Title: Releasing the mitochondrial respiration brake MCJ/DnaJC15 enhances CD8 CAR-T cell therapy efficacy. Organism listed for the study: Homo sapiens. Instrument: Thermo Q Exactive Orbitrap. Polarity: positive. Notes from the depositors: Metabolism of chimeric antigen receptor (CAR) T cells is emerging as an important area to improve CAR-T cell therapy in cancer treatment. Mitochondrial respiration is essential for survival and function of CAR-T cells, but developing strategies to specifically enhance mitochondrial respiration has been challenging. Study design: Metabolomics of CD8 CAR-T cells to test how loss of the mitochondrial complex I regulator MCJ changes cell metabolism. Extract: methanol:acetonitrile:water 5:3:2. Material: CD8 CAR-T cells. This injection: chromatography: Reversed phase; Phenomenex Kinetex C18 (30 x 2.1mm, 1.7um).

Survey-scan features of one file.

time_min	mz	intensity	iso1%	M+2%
0.13	300.645	5.7e6	-	-
0.13	291.640	5.0e6	25	-
0.13	600.283	1.0e7	26	5
0.13	263.146	3.0e6	-	-
0.13	135.003	2.0e6	-	-
0.13	176.092	1.9e6	-	-
0.13	425.199	1.3e6	-	-
0.13	604.255	8.2e5	-	-
0.13	407.188	5.8e5	-	-
0.14	226.951	2.8e7	-	-
0.14	158.964	5.9e6	-	-
0.14	90.977	3.4e6	-	-
0.14	420.885	2.6e6	-	-
0.14	254.899	2.1e6	-	-
0.14	322.887	2.0e6	-	-
0.14	242.925	1.8e6	-	-
0.14	488.872	1.6e6	-	-
0.14	191.077	1.3e6	-	-
0.14	487.032	1.2e6	-	-
0.14	422.882	8.2e5	-	-
0.14	403.233	4.2e5	-	-
0.14	221.124	2.4e5	-	-
0.14	582.273	5.5e6	23	5
0.14	351.057	4.6e6	8	-
0.14	419.045	2.8e6	-	-
0.14	219.083	2.1e6	-	-
0.14	352.898	1.7e6	-	-
0.14	232.918	1.1e6	-	-
0.14	478.844	9.0e5	-	-
0.14	477.003	7.3e5	-	-
0.14	300.905	5.5e5	-	-
0.14	354.895	5.3e5	-	-
0.14	480.840	5.1e5	-	-
0.14	284.910	4.4e5	-	-
0.14	314.855	4.2e5	-	-
0.14	200.041	3.4e5	-	-
0.14	602.949	3.1e5	-	-
0.15	216.923	1.4e7	2	33
0.15	543.150	3.6e6	17	8
0.15	400.827	2.2e6	-	-
